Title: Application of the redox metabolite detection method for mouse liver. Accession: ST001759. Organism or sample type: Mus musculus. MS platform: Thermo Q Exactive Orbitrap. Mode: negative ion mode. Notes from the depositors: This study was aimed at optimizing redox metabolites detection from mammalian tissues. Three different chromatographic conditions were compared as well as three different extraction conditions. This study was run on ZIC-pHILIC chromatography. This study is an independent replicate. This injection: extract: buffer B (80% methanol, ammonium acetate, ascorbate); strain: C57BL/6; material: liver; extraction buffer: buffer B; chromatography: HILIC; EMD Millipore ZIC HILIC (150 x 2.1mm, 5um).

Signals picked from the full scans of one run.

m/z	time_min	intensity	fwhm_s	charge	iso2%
305.249	5.57	1.9e4	4	-	-
421.227	5.57	1.9e4	10	-	-
292.192	5.57	1.9e4	15	-	-
235.134	5.57	1.9e4	5	-	-
99.009	5.60	4.9e4	8	-	-
233.030	5.60	2.4e4	15	-	-
223.077	5.60	2.0e4	11	-	-
206.950	5.62	8.6e4	33	-	-
182.989	5.62	2.4e4	21	-	-
312.914	5.62	2.2e4	19	-	-
162.960	5.65	7.2e4	8	-	-
205.065	5.65	3.7e4	29	-	-
177.041	5.65	2.9e4	12	-	-
207.012	5.68	2.9e4	35	-	-
347.062	5.68	2.1e4	18	-	-
211.134	5.68	1.9e4	17	-	-
303.233	5.70	3.4e4	5	-	-
155.010	5.70	3.4e4	17	-	-
203.020	5.70	3.3e4	26	-	-
142.051	5.70	3.3e4	21	-	-
142.998	5.70	3.0e4	12	-	-
187.061	5.70	2.9e4	59	-	-
341.196	5.70	2.6e4	6	-	-
327.233	5.70	2.5e4	3	-	-
269.212	5.70	2.4e4	13	-	-
394.966	5.70	2.2e4	5	-	-
113.036	5.70	2.1e4	12	-	-
163.077	5.70	1.9e4	11	-	-
92.025	5.70	1.9e4	24	-	-
125.900	5.73	3.5e4	20	-	-
173.118	5.73	2.3e4	9	-	-
221.118	5.73	2.3e4	6	-	-
144.067	5.73	2.1e4	8	-	-
159.103	5.73	2.0e4	12	-	-
145.087	5.73	2.0e4	11	-	-
93.019	5.73	1.9e4	11	-	-
409.094	5.75	1.9e4	12	-	-
184.968	5.75	3.6e4	39	-	-
154.015	5.75	3.4e4	29	-	-
125.024	5.75	2.5e4	25	-	-
140.035	5.75	2.3e4	21	-	-
109.041	5.75	2.1e4	9	-	-
194.940	5.75	1.9e4	6	-	-
162.093	5.75	1.9e4	21	-	-
408.091	5.78	1.4e5	17	-	-
139.999	5.78	5.2e4	21	-	-
290.059	5.78	2.9e4	19	-	-
424.579	5.78	2.7e4	27	-	-
190.010	5.78	2.4e4	15	-	-
149.046	5.78	1.9e4	8	-	-
213.150	5.78	1.9e4	15	-	-
74.025	5.78	1.9e4	12	-	-
260.041	5.80	2.6e4	14	-	-
142.999	5.80	4.9e4	6	-	-
119.035	5.80	3.8e4	15	-	-
220.936	5.80	3.4e4	19	-	-
137.987	5.80	2.2e4	21	-	-
305.029	5.80	2.1e4	19	-	-
381.232	5.80	2.0e4	14	-	-
329.048	5.83	9.9e4	17	-	-
150.017	5.83	4.0e4	20	-	-
201.113	5.83	3.4e4	42	-	-
122.033	5.83	3.4e4	99	-	-
157.051	5.83	2.9e4	42	-	-
94.977	5.83	2.5e4	17	-	-
435.013	5.83	2.3e4	14	-	-
166.015	5.83	2.0e4	20	-	-
233.191	5.83	2.0e4	6	-	-
265.164	5.83	1.9e4	12	-	-
139.051	5.85	8.3e4	18	-	-
154.947	5.85	7.7e4	81	-	-
254.698	5.85	6.7e4	7	-	-
351.056	5.85	4.2e4	18	-	-
116.080	5.85	3.6e4	279	-	-
147.066	5.85	3.0e4	17	-	-
96.970	5.85	2.9e4	53	-	-
295.228	5.85	2.4e4	4	-	-
105.056	5.85	2.2e4	23	-	-
182.989	5.85	2.2e4	21	-	-
139.015	5.85	2.0e4	13	-	-
140.986	5.85	2.0e4	14	-	-
192.103	5.85	1.9e4	8	-	-
96.977	5.88	1.1e5	14	-	-
199.000	5.88	4.7e4	33	-	-
395.020	5.88	4.5e4	20	-	-
96.985	5.88	4.3e4	140	-	-
221.182	5.88	3.0e4	9	-	-
123.056	5.88	2.6e4	45	-	-
202.109	5.88	2.6e4	13	-	-
183.139	5.88	1.9e4	19	-	-
204.087	5.90	7.3e4	37	-	-
204.043	5.90	2.6e4	14	-	-
170.082	5.90	2.4e4	27	-	-
163.040	5.90	1.9e4	14	-	-
344.036	5.92	2.1e4	7	-	-
142.999	5.93	9.5e4	9	-	-
268.070	5.93	3.9e4	16	-	-
302.052	5.93	3.4e4	3	-	-
394.965	5.93	3.3e4	4	-	-
492.171	5.93	2.3e4	9	-	-
